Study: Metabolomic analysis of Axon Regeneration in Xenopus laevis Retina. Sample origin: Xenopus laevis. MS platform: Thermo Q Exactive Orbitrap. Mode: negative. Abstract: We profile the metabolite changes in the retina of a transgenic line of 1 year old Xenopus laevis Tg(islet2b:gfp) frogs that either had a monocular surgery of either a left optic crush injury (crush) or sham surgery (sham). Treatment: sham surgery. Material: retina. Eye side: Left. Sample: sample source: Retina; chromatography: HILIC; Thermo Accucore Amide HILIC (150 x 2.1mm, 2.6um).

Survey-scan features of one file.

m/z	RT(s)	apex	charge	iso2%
170.944	841	9.6e3	-	-
104.953	841	9.4e3	-	-
118.930	841	9.2e3	-	-
169.873	841	9.2e3	-	-
253.827	841	8.9e3	-	-
256.822	841	8.4e3	-	-
166.832	841	8.2e3	-	-
189.858	841	7.9e3	-	-
258.819	841	7.8e3	-	-
445.676	841	7.7e3	-	-
471.710	841	7.6e3	-	-
189.931	841	7.3e3	-	-
413.650	841	6.9e3	-	-
261.814	841	6.5e3	-	-
108.901	841	6.5e3	-	-
166.836	841	6.3e3	-	-
171.870	841	6.2e3	-	-
316.948	841	6.1e3	-	-
152.883	841	6.0e3	-	-
194.988	841	5.9e3	-	-
179.902	841	5.7e3	-	-
222.080	841	5.7e3	-	-
138.859	841	5.6e3	-	-
150.886	841	5.5e3	-	-
465.719	841	5.4e3	-	-
166.834	841	5.4e3	-	-
125.898	841	5.4e3	-	-
238.932	841	5.3e3	-	-
236.096	841	5.3e3	-	-
411.653	841	5.3e3	-	-
110.898	841	5.1e3	-	-
196.947	841	4.9e3	-	-
137.008	841	4.5e3	-	-
190.928	841	4.4e3	-	-
121.943	841	4.4e3	-	-
262.976	841	4.3e3	-	-
203.844	841	4.2e3	-	-
174.955	841	4.2e3	-	-
250.112	841	4.1e3	-	-
217.860	841	4.0e3	-	-
88.003	841	4.0e3	-	-
215.032	841	3.8e3	-	-
279.867	841	3.7e3	-	-
330.964	841	3.7e3	-	-
415.647	841	3.6e3	-	-
199.035	841	3.5e3	-	-
96.959	841	3.4e3	-	-
70.945	841	3.4e3	-	-
127.896	841	3.3e3	-	-
72.942	841	3.3e3	-	-
183.889	841	3.2e3	-	-
203.947	841	3.2e3	-	-
267.848	841	3.1e3	-	-
232.109	841	3.0e3	-	-
163.846	841	2.9e3	-	-
144.034	841	2.9e3	-	-
432.582	841	2.9e3	-	-
105.959	841	2.8e3	-	-
789.420	841	2.8e3	-	-
170.870	841	2.6e3	-	-
91.005	841	2.5e3	-	-
311.169	841	2.5e3	-	-
211.831	841	2.5e3	-	-
258.991	841	2.4e3	-	-
224.077	841	2.4e3	-	-
126.979	841	2.4e3	-	-
221.053	841	2.3e3	-	-
409.656	841	2.2e3	-	-
434.580	841	2.2e3	-	-
215.868	841	2.2e3	-	-
172.941	841	2.2e3	-	-
282.067	841	2.1e3	-	-
231.932	841	2.1e3	-	-
192.928	841	2.0e3	-	-
422.230	841	1.8e3	-	-
206.944	841	1.7e3	-	-
146.031	841	1.5e3	-	-
182.899	841	1.4e3	-	-
220.814	841	1.4e3	-	-
107.993	842	8.2e3	-	-
87.718	842	1.7e3	-	-
84.950	844	3.8e4	-	-
91.004	844	5.3e3	-	-
164.835	845	2.3e4	-	-
789.441	845	1.8e3	-	-
160.843	847	5.3e3	-	-
163.839	847	4.9e3	-	-
87.718	852	1.9e3	-	-
193.815	853	3.6e4	-	-
209.833	853	9.5e3	-	-
789.457	853	2.2e3	-	-
92.927	854	1.5e4	-	-
94.924	854	8.3e3	-	-
443.679	854	6.5e3	-	-
107.993	854	5.0e3	-	-
196.947	854	4.9e3	-	-
146.965	854	4.6e3	-	-
136.862	855	3.7e4	-	-
164.835	855	3.5e4	-	-
180.973	855	3.0e4	-	-
259.817	855	3.0e4	-	-
223.849	855	2.8e4	-	-
161.841	855	2.8e4	-	-
159.844	855	2.7e4	-	-
123.901	855	2.3e4	-	-
127.000	855	1.8e4	-	-
441.682	855	1.6e4	-	-
119.034	855	1.5e4	-	-
421.227	855	1.5e4	-	-
439.685	855	1.4e4	-	-
164.839	855	1.3e4	-	-
248.961	855	1.3e4	-	-
135.970	855	1.1e4	-	-
136.861	855	1.1e4	-	-
125.899	855	1.1e4	-	-
203.799	855	1.1e4	-	-
119.946	855	9.8e3	-	-
116.927	855	9.7e3	-	-
163.839	855	9.1e3	-	-
124.006	855	9.0e3	-	-
158.990	855	8.3e3	-	-
142.909	855	8.1e3	-	-
125.898	855	8.0e3	-	-
170.944	855	7.5e3	-	-
194.988	855	7.1e3	-	-
155.873	855	7.0e3	-	-
118.930	855	5.6e3	-	-
152.883	855	5.5e3	-	-
138.859	855	5.3e3	-	-
137.008	855	5.0e3	-	-
256.994	855	4.3e3	-	-
325.185	855	3.8e3	-	-
445.676	855	3.3e3	-	-
126.935	855	2.7e3	-	-
209.061	855	2.3e3	-	-
193.815	859	2.4e4	-	-
257.819	859	2.0e4	-	-
105.018	860	4.1e4	-	-
82.971	860	4.0e4	-	-
160.841	860	3.5e4	-	-
84.950	860	3.4e4	-	-
255.822	860	1.7e4	-	-
92.927	860	1.4e4	-	-
207.836	860	1.3e4	-	-
205.839	860	1.2e4	-	-
164.835	860	1.1e4	-	-
180.972	860	1.0e4	-	-
94.924	860	1.0e4	-	-
219.855	860	9.7e3	-	-
119.034	860	6.3e3	-	-
107.993	860	6.3e3	-	-
162.842	860	4.9e3	-	-
94.989	860	4.7e3	-	-
135.970	860	4.2e3	-	-
166.833	860	2.0e3	-	-
231.931	860	1.8e3	-	-
128.932	860	1.6e3	-	-
134.864	862	2.0e4	-	-
106.022	864	1.7e3	-	-
84.950	869	3.0e4	-	-
162.838	870	4.1e4	-	-
105.018	870	3.9e4	-	-
134.864	870	3.9e4	-	-
257.819	870	3.4e4	-	-
193.815	870	3.4e4	-	-
255.822	870	3.2e4	-	-
134.865	870	2.6e4	-	-
219.855	870	1.8e4	-	-
221.852	870	1.8e4	-	-
205.839	870	1.7e4	-	-
180.972	870	1.6e4	-	-
207.836	870	1.6e4	-	-
161.841	870	1.5e4	-	-
123.901	870	1.3e4	-	-
140.912	870	1.2e4	-	-
136.891	870	1.1e4	-	-
159.844	870	1.1e4	-	-
259.816	870	1.0e4	-	-
119.034	870	1.0e4	-	-
381.160	870	1.0e4	-	-
248.961	870	9.8e3	-	-
190.894	870	9.0e3	-	-
182.022	870	7.6e3	-	-
127.000	870	6.9e3	-	-
164.839	870	6.5e3	-	-
214.135	870	5.9e3	-	-
125.899	870	5.7e3	-	-
280.070	870	4.3e3	-	-
135.894	870	3.2e3	-	-
92.927	875	1.3e4	-	-
102.956	875	1.2e4	-	-
286.081	875	1.0e4	-	-
94.924	875	1.0e4	-	-
135.970	875	8.7e3	-	-
93.007	875	7.2e3	-	-
107.993	875	6.8e3	-	-
136.891	877	2.8e4	-	-
119.034	877	1.1e4	-	-
142.909	877	9.0e3	-	-
162.842	877	8.2e3	-	-
155.865	877	8.2e3	-	-
168.912	877	7.2e3	-	-
108.901	877	6.0e3	-	-
155.873	877	5.5e3	-	-
138.859	877	5.3e3	-	-
170.944	877	4.6e3	-	-
162.902	877	3.8e3	-	-
166.834	877	3.5e3	-	-
169.834	877	3.3e3	-	-
132.922	877	2.9e3	-	-
789.390	877	2.5e3	-	-
219.845	877	2.2e3	-	-
163.846	877	1.9e3	-	-
182.930	877	1.5e3	-	-
265.148	877	1.4e3	-	-
255.822	878	4.0e4	-	-
136.862	878	2.8e4	-	-
116.927	878	2.5e4	-	-
123.901	878	2.4e4	-	-
198.808	878	2.1e4	-	-
188.897	878	2.1e4	-	-
259.816	878	1.6e4	-	-
140.912	878	1.5e4	-	-
153.868	878	1.4e4	-	-
190.894	878	1.2e4	-	-
186.103	878	1.1e4	-	-
136.861	878	9.5e3	-	-
125.899	878	8.0e3	-	-
280.070	878	7.5e3	-	-
197.803	878	6.0e3	-	-
146.965	878	5.4e3	-	-
129.975	878	5.3e3	-	-
173.084	878	4.6e3	-	-
169.928	878	3.2e3	-	-
156.056	878	2.9e3	-	-
253.827	878	2.8e3	-	-
87.712	878	1.9e3	-	-
223.798	878	1.7e3	-	-
257.053	881	1.1e4	-	-
382.164	881	5.1e3	-	-
258.819	881	3.3e3	-	-
231.932	881	2.7e3	-	-
332.922	881	1.7e3	-	-
187.106	881	1.6e3	-	-
203.844	881	1.5e3	-	-
136.891	883	6.5e3	-	-
219.855	884	3.2e4	-	-
207.836	884	3.0e4	-	-
205.839	884	2.9e4	-	-
128.959	884	2.8e4	-	-
221.852	884	2.6e4	1	38
161.841	884	2.1e4	-	-
180.972	884	2.1e4	-	-
159.844	884	2.0e4	-	-
164.835	884	1.8e4	-	-
158.990	884	1.3e4	-	-
182.022	884	1.2e4	-	-
248.961	884	1.2e4	-	-
164.839	884	1.0e4	-	-
203.799	884	9.0e3	-	-
118.930	884	6.4e3	-	-
125.898	884	6.2e3	-	-
262.976	884	4.8e3	-	-
238.932	884	4.6e3	-	-
177.844	884	4.4e3	-	-
164.837	884	4.2e3	-	-
158.846	884	3.8e3	-	-
154.880	884	2.3e3	-	-
166.860	884	2.2e3	-	-
134.864	885	3.7e4	-	-
94.989	885	1.4e4	-	-
209.833	885	1.0e4	-	-
172.941	885	3.1e3	-	-
171.870	885	2.4e3	-	-
245.947	885	1.7e3	-	-
134.894	887	2.5e4	-	-
136.891	888	3.1e4	-	-
258.047	888	3.0e4	-	-
144.923	888	2.8e4	-	-
190.894	888	1.9e4	-	-
421.227	888	1.7e4	-	-
140.912	888	1.6e4	-	-
119.946	888	1.4e4	-	-
127.000	888	1.3e4	-	-
197.812	888	6.1e3	-	-
137.008	888	6.1e3	-	-
316.948	888	5.8e3	-	-
70.945	888	5.3e3	-	-
215.033	888	3.3e3	-	-
171.830	888	3.2e3	-	-
339.200	888	2.7e3	-	-
161.849	888	2.4e3	-	-
194.017	888	2.4e3	-	-
105.959	888	2.0e3	-	-
226.049	888	1.7e3	-	-
217.860	888	1.7e3	-	-
789.385	888	1.5e3	-	-
172.082	889	1.5e3	-	-
135.894	891	8.3e3	-	-
172.842	891	1.9e3	-	-
92.927	892	2.9e4	-	-
119.034	892	1.5e4	-	-
164.839	892	7.7e3	-	-
130.956	892	3.9e3	-	-
128.959	894	2.4e4	-	-
94.924	894	2.3e4	-	-
102.956	894	2.1e4	-	-
116.003	894	1.6e4	-	-
118.000	894	8.8e3	-	-
104.953	894	8.1e3	-	-
280.070	894	7.8e3	-	-
70.945	894	7.3e3	-	-
88.003	894	6.4e3	-	-
105.017	894	6.1e3	-	-
196.947	894	5.3e3	-	-
96.986	894	5.2e3	-	-
169.834	894	4.8e3	-	-
89.023	894	4.4e3	-	-
96.921	894	4.0e3	-	-
126.979	894	4.0e3	-	-
298.097	894	3.6e3	-	-
137.891	894	3.3e3	-	-
126.904	894	2.1e3	-	-
96.969	894	2.1e3	-	-
277.131	894	1.9e3	-	-
75.007	894	1.8e3	-	-
231.921	894	1.7e3	-	-
117.018	894	1.5e3	-	-
160.841	898	3.5e4	-	-
134.865	898	3.5e4	-	-
196.811	898	1.4e4	-	-
198.808	899	2.1e4	-	-
164.836	899	1.0e4	-	-
134.894	900	2.7e4	-	-
